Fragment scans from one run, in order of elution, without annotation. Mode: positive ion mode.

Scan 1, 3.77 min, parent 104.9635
#peak_mz,abundance
58.9674,27
75.0935,28
81.0009,197
84.1133,29
90.9485,138
91.0576,1000
93.0373,65
94.9486,32
95.0167,213
95.0500,139
96.9960,181
97.8787,26

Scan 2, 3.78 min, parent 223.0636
#peak_mz,abundance
52.9250,283
66.0989,309
91.0465,365
91.0583,305
120.9943,296
133.9667,309
161.9786,314
189.0984,339
209.0130,1000

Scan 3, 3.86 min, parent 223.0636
#peak_mz,abundance
50.6354,54
51.6235,50
56.9925,50
61.8023,63
67.2247,51
75.3425,51
83.2940,59
117.2573,51
118.4069,55
124.3964,60
163.8117,60
173.5215,1000
209.0132,224

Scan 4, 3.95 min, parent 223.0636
#peak_mz,abundance
69.0494,441
82.0991,498
126.8746,494
159.0721,552
160.0234,496
209.0127,1000

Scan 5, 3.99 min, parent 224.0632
#peak_mz,abundance
94.9213,799
104.9170,1000
118.0800,738
200.0670,763
220.7777,847

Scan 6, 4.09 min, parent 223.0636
#peak_mz,abundance
54.9333,778
59.9901,647
80.9628,832
106.1040,772
146.9115,704
209.0124,1000

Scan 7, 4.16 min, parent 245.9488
#peak_mz,abundance
56.9833,464
105.0151,458
114.9961,558
146.1185,859
169.9335,1000
177.1894,447

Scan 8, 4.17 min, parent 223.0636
#peak_mz,abundance
56.9756,604
57.0466,555
99.9411,581
105.0341,532
160.8948,538
181.8004,598
209.0125,1000

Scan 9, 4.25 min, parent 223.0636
#peak_mz,abundance
50.0740,799
57.9463,881
82.0435,946
140.9695,804
209.0126,1000

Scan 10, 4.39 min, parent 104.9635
#peak_mz,abundance
81.0010,146
90.9484,42
91.0576,1000
93.0372,101
95.0162,204
96.9954,250

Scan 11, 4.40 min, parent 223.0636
#peak_mz,abundance
88.0791,701
145.1024,793
169.9331,617
189.0888,606
209.0132,1000
221.2212,674

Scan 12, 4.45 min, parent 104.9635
#peak_mz,abundance
74.0384,26
81.0010,176
90.9484,54
91.0582,1000
93.0374,42
95.0166,155
95.0496,44
96.9955,177

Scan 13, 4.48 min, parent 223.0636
#peak_mz,abundance
86.0917,554
131.1056,553
134.9312,683
209.0130,1000
213.2506,701

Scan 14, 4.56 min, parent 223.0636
#peak_mz,abundance
80.0916,710
116.9066,671
176.0477,666
209.0130,1000

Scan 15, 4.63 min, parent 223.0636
#peak_mz,abundance
63.8032,186
76.2274,212
91.5044,203
112.4490,224
114.4130,227
173.5219,1000
188.9029,187
200.4346,222
209.0126,288

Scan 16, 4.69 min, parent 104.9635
#peak_mz,abundance
50.9024,25
81.0010,140
90.9484,37
91.0582,1000
93.0374,120
95.0168,191
95.0500,115
96.9961,208
99.0116,32
103.0546,29

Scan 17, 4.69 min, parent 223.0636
#peak_mz,abundance
58.6552,91
96.1440,87
97.4079,100
98.8149,98
100.2395,85
157.9783,103
173.5218,1000
177.7546,99

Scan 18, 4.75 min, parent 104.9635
#peak_mz,abundance
78.9082,34
81.0010,189
91.0582,1000
93.0374,136
95.0167,202
95.0497,66
96.9960,206

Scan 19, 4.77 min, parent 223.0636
#peak_mz,abundance
58.9140,735
78.9788,757
123.1428,676
133.9329,787
187.2179,808
208.0587,817
209.0135,1000

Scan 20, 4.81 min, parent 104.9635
#peak_mz,abundance
54.8929,32
81.0010,185
90.9483,49
91.0582,1000
93.0372,103
95.0167,207
95.0499,65
96.9961,191

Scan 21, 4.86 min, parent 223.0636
#peak_mz,abundance
101.9947,639
138.9998,549
146.0568,568
197.8165,611
209.0125,1000

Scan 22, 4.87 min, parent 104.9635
#peak_mz,abundance
80.9985,37
81.0010,162
90.9485,55
91.0582,1000
93.0375,69
95.0167,221
95.0499,34
96.9960,156

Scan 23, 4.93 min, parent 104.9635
#peak_mz,abundance
81.0010,172
91.0576,1000
93.0374,48
95.0168,215
95.0498,120
96.9961,204

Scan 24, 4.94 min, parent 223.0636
#peak_mz,abundance
52.6569,85
56.8581,117
67.7269,88
78.5424,87
98.5109,94
101.9647,98
117.2273,76
131.2071,96
131.7664,91
155.3332,76
173.5232,1000
206.6250,90
209.9304,87
216.5717,90

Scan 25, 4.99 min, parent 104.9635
#peak_mz,abundance
81.0010,208
87.0907,31
91.0577,1000
93.0372,103
95.0167,186
95.0500,40
96.9960,199

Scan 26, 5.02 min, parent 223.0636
#peak_mz,abundance
65.5151,95
67.3362,93
72.5748,83
78.5011,90
102.6047,91
115.6986,92
164.5262,95
173.5219,1000

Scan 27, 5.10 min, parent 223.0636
#peak_mz,abundance
59.8995,685
60.0407,637
94.9847,926
136.9281,674
200.8869,605
209.0127,1000

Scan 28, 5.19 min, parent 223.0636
#peak_mz,abundance
52.9099,531
122.0574,538
149.0241,644
154.1031,512
209.0132,1000

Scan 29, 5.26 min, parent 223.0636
#peak_mz,abundance
52.8471,84
53.4272,97
54.8625,86
56.6527,84
68.9608,83
79.7802,130
84.5227,88
85.4932,82
86.6988,99
93.8726,86
97.1236,99
115.1802,94
173.5206,1000

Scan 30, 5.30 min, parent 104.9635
#peak_mz,abundance
61.0233,26
81.0009,123
90.9484,32
91.0576,1000
93.0373,55
95.0162,206
95.0500,62
96.9962,176
97.0515,28

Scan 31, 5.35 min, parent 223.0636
#peak_mz,abundance
52.8693,116
60.1523,101
61.0876,105
79.2970,117
113.5249,116
173.5211,1000
209.0129,154

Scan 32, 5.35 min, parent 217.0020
#peak_mz,abundance
57.9676,47
70.0457,57
84.9604,159
84.9969,320
103.0070,1000
110.1388,57
121.0182,339
126.9114,52
131.9526,49

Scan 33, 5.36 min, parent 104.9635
#peak_mz,abundance
79.0974,30
81.0009,114
91.0576,1000
93.0373,42
95.0161,229
95.0498,55
96.9954,214

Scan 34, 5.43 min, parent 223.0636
#peak_mz,abundance
53.9913,621
78.8805,736
120.0901,752
154.9152,676
194.2323,872
209.0128,1000
221.2626,902

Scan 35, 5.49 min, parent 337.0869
#peak_mz,abundance
109.9053,21
173.0195,26
191.0293,1000
209.0288,123
209.0410,23
225.2328,20
227.0384,60

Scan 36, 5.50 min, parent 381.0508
#peak_mz,abundance
75.9566,27
96.1085,30
101.9889,27
191.0292,218
213.0112,1000
253.0059,151
254.0399,33
328.0589,38

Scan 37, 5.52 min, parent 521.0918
#peak_mz,abundance
58.0872,34
69.0611,29
84.0029,35
95.0375,33
101.0229,36
117.0523,34
155.9858,32
224.8829,31
236.7843,32
246.9868,1000
264.9994,358
375.0355,338
385.9521,34
386.0338,37

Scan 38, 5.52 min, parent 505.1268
#peak_mz,abundance
108.8506,43
149.1237,39
161.8202,41
176.0505,40
194.9976,45
209.8427,46
213.0112,1000
231.0111,269
244.0525,42
249.0217,232
311.7493,47
439.9887,51

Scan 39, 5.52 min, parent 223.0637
#peak_mz,abundance
51.7804,49
52.8883,60
66.8401,48
78.6697,55
88.2951,50
96.4636,49
113.5855,53
135.1879,52
153.4732,49
167.3627,49
173.5159,161
173.5250,1000
190.4115,53
209.0132,66

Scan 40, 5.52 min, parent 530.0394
#peak_mz,abundance
107.9702,141
119.1528,134
124.0263,136
181.8570,157
194.8081,163
217.2283,140
315.9557,1000
330.0102,543
332.0242,178
384.9928,626
401.9962,914
403.0030,685
418.8361,154

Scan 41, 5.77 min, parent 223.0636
#peak_mz,abundance
75.0204,723
88.0312,726
149.0246,1000
181.2282,892

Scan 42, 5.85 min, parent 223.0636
#peak_mz,abundance
72.9235,805
84.1093,880
84.9604,1000
213.7935,998

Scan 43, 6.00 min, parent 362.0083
#peak_mz,abundance
121.0286,1000
186.0677,436
192.9584,246
193.9663,351
213.0087,63
214.0095,54
242.0049,70
257.9977,227
260.0133,359
267.9842,101
276.0083,114
285.9926,630
299.0425,89
304.0031,177

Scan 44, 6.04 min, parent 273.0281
#peak_mz,abundance
56.9795,39
57.9496,39
102.0802,40
121.0294,282
181.0406,54
194.9980,283
213.0073,1000
231.0196,183
233.1843,48
264.0382,62

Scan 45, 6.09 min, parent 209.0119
#peak_mz,abundance
104.0057,49
132.0455,265
133.0486,85
134.0515,87
146.1448,60
178.0501,997
179.0549,336
180.0557,1000
181.0589,80
199.8305,50

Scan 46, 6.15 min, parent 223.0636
#peak_mz,abundance
81.9799,949
93.0319,918
104.9641,1000
134.9891,952

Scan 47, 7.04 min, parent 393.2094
#peak_mz,abundance
55.9006,49
103.8610,43
105.9370,42
126.9251,30
140.8133,35
361.1719,38
393.2100,1000

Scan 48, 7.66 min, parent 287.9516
#peak_mz,abundance
50.9194,34
86.8931,36
90.9774,57
133.0533,161
146.1907,34
161.0473,1000
162.0523,37
287.9519,896

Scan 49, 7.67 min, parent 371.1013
#peak_mz,abundance
52.0269,564
91.0579,894
111.0449,594
162.0305,440
279.2744,480
285.0116,1000
346.7980,469

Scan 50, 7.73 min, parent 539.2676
#peak_mz,abundance
97.0096,489
185.1393,490
189.9991,573
227.8535,464
307.3458,533
386.0247,501
461.1331,455
539.2690,1000

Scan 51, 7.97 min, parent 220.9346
#peak_mz,abundance
84.9604,1000
87.8622,461
90.9774,640
95.0189,496
149.0020,458
191.2192,419
202.1650,535

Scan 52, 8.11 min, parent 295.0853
#peak_mz,abundance
105.0020,26
123.0128,57
151.0079,87
169.0174,442
187.0280,1000
188.0326,25
201.0448,28
205.0385,141

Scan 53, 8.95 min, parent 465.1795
#peak_mz,abundance
356.1813,134
357.1770,245
374.1907,104
389.1669,192
402.1848,198
403.1824,132
407.1784,339
420.1942,1000
421.1901,913
425.1894,107
435.1732,612
435.2072,91
438.2073,111
439.2047,118

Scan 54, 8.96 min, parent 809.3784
#peak_mz,abundance
383.1566,27
389.1641,131
401.1643,80
405.1588,69
407.1747,232
417.1586,179
419.1750,47
425.1853,93
435.1696,1000
436.1731,85
447.1694,95
449.1857,63
453.1803,147
465.1799,131

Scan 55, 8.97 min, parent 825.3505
#peak_mz,abundance
369.1160,180
387.1251,448
399.1257,251
405.1393,147
417.1363,914
418.1401,50
429.1360,185
433.1317,241
435.1472,199
447.1467,1000
448.1533,48
689.3152,165
719.3244,433
720.3340,46

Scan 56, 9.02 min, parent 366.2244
#peak_mz,abundance
67.0590,110
94.0742,119
121.0651,1000
122.0692,610
123.0815,111
129.0499,117
138.8241,100
147.1181,108
157.1022,135
161.0304,119
232.9511,113
334.7365,113

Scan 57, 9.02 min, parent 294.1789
#peak_mz,abundance
84.9603,830
122.0187,252
122.0542,253
122.0587,1000
165.1133,320
174.9013,498
192.9117,566
248.1629,239

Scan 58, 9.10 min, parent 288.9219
#peak_mz,abundance
59.7513,62
60.7916,60
80.9696,66
81.3051,61
90.9774,1000
124.2534,65
139.6728,64
142.2186,59
146.7118,62
150.6355,63
156.6749,59
173.5177,353
173.5274,332
267.0252,66

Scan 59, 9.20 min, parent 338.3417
#peak_mz,abundance
84.9518,44
86.0693,42
86.9612,43
261.0818,100
279.0904,1000
293.1086,57
297.1009,420

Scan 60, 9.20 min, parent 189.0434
#peak_mz,abundance
55.0865,49
57.0200,45
68.9574,47
84.9605,1000
102.9708,64
111.1096,46

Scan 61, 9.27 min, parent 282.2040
#peak_mz,abundance
134.0976,109
211.1366,20
250.1780,1000
251.1834,27

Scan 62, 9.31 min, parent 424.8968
#peak_mz,abundance
90.9769,1000
220.9351,519
232.9304,80
386.0433,87

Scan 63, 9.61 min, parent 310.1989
#peak_mz,abundance
69.0750,36
153.0557,53
174.1701,36
180.7944,32
181.1238,66
191.1079,61
195.9209,46
209.1175,1000
237.1140,59
271.3102,35
275.0618,34

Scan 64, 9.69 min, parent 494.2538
#peak_mz,abundance
80.0502,1000
107.0863,24
119.0858,608
135.0817,133
220.9360,22
437.1934,156

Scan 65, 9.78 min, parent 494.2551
#peak_mz,abundance
50.9637,199
80.0502,1000
90.9775,997
119.0864,250
142.8377,209
290.1502,224
403.1615,220
437.1978,281
474.3873,249

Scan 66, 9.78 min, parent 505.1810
#peak_mz,abundance
50.0684,61
63.8923,55
90.9773,113
130.9971,55
182.2320,65
194.0982,63
194.2041,68
220.9363,88
309.0023,61
379.4030,62
386.3532,88
437.1936,1000
438.2007,93
488.2763,59

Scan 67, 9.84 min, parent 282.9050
#peak_mz,abundance
134.0967,1000
197.8844,121
211.1367,239

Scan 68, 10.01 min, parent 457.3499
#peak_mz,abundance
51.9054,32
52.0815,30
213.0815,33
253.0869,29
333.6740,33
457.3503,1000

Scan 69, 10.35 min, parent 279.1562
#peak_mz,abundance
80.9486,100
84.9604,203
149.0235,1000
158.9282,225
175.9090,26
176.9398,119
186.9244,95
195.0551,20
201.0482,110
204.9353,97
205.2562,21
214.9188,29
219.0571,546
232.9290,62

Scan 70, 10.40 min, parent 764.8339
#peak_mz,abundance
90.9775,231
158.9648,43
167.9244,34
201.9535,32
214.8144,40
220.9345,346
226.9531,40
288.9221,1000
490.3621,34
622.7540,36

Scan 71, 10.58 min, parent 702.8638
#peak_mz,abundance
90.9774,322
96.0874,47
158.9642,438
220.9359,70
225.1869,43
226.9515,1000
331.6714,43
386.1841,44
523.4153,43
529.6438,48
530.7817,50
629.3459,44
689.1610,45
693.9116,45

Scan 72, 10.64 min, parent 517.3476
#peak_mz,abundance
58.9691,33
63.9377,32
90.9774,172
158.9650,43
176.9235,46
202.2365,36
227.2028,36
268.3350,41
309.2050,98
385.7300,41
449.3606,1000
449.6946,34
450.3662,60
493.4669,35

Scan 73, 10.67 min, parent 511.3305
#peak_mz,abundance
90.9769,119
167.0019,26
185.0122,366
203.0229,1000
204.0263,27
217.0386,74
220.9348,22
221.0334,263
325.1691,239
343.1796,849
344.1836,73
357.1960,54
361.1902,77

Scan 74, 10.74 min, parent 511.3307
#peak_mz,abundance
90.9776,123
146.9131,23
167.0026,27
185.0123,339
203.0229,1000
217.0401,91
220.9363,71
221.0335,281
325.1691,200
343.1797,726
344.1839,36
357.1982,23
361.1913,37

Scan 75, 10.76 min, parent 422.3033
#peak_mz,abundance
90.9773,284
197.0284,96
269.9885,81
376.2920,508
376.3214,177
386.0936,113
388.9709,85
394.3000,1000

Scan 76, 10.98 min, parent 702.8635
#peak_mz,abundance
61.9724,50
85.1147,47
90.9770,427
106.8814,43
158.9644,495
190.1689,48
220.9363,60
226.9516,1000
234.2208,49
288.9235,94
369.2856,47
377.3601,49
457.2365,48

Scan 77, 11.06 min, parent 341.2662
#peak_mz,abundance
54.0710,50
80.0559,52
80.9485,93
84.9648,45
88.0764,191
90.9774,310
102.0920,97
116.1078,55
341.2665,1000

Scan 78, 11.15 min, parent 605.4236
#peak_mz,abundance
51.0252,18
90.9771,36
94.1187,18
100.8772,24
262.7425,18
324.3033,19
343.1316,21
459.5573,21
605.4247,1000

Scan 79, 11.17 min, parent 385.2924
#peak_mz,abundance
65.0493,26
185.0136,119
199.0279,153
203.0244,106
217.0386,1000
218.0430,36
231.0550,68
235.0491,292
385.2928,799

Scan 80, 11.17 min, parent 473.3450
#peak_mz,abundance
80.9483,17
90.9773,35
143.8722,15
214.1326,16
246.9180,14
307.3483,16
333.1571,15
343.1313,127
390.1503,15
429.8946,18
473.3457,1000

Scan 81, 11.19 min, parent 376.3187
#peak_mz,abundance
63.0413,344
90.9774,1000
232.9297,830
250.9413,375

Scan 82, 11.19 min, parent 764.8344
#peak_mz,abundance
52.9669,45
79.0154,42
90.9775,202
127.1058,44
214.0829,50
220.9346,314
226.9523,51
288.9223,1000
394.2682,43
451.5481,41
469.4853,53
591.6595,53
591.7649,48

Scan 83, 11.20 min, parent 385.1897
#peak_mz,abundance
185.0135,62
199.0296,181
203.0242,60
217.0385,1000
231.0556,55
233.9682,33
234.1412,33
235.0509,172
251.2795,35
382.3508,35

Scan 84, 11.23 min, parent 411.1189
#peak_mz,abundance
63.9736,27
72.0727,28
74.0608,27
82.9455,40
85.0877,30
90.9775,126
92.1177,31
245.3098,31
343.1316,1000
344.1359,45
374.8196,31

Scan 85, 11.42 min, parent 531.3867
#peak_mz,abundance
59.0428,37
91.1162,5
154.1743,6
223.7614,6
293.2722,6
396.0976,6
397.4594,6
417.1801,5
465.0454,6
483.2679,6
515.2673,5
531.3875,1000

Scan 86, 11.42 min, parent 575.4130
#peak_mz,abundance
58.9002,6
63.9342,26
90.9770,11
138.1601,5
138.9322,6
144.9769,6
385.9199,6
443.7557,7
484.4693,7
572.1748,6
575.4139,1000

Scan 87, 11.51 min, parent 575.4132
#peak_mz,abundance
63.9344,39
71.0003,9
84.0687,8
90.9773,16
103.0099,8
154.9038,8
212.9989,9
265.9190,9
355.1010,9
575.4138,1000

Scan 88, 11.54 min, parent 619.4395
#peak_mz,abundance
73.9302,17
90.9774,24
135.0519,20
155.8500,17
220.9362,80
225.1347,20
282.9068,18
288.9230,28
455.8379,19
491.8395,20
505.3979,18
619.4401,1000

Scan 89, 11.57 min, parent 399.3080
#peak_mz,abundance
84.9604,30
101.9579,19
127.0856,19
321.2107,148
330.3977,21
339.2232,113
360.2932,26
399.3088,1000

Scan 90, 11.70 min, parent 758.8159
#peak_mz,abundance
65.0422,188
90.9773,336
220.9358,333
288.9236,650
318.3691,211
323.0407,199
350.8950,1000
357.1504,881
470.9117,171
608.3277,170
615.7885,176

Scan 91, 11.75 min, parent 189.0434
#peak_mz,abundance
84.9605,1000
92.9503,54
102.9709,103
130.1737,48
132.1141,45
138.9307,52
165.1954,43
170.1394,41

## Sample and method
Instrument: Thermo Fusion
Material: metabolite standards
Run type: standard
Title: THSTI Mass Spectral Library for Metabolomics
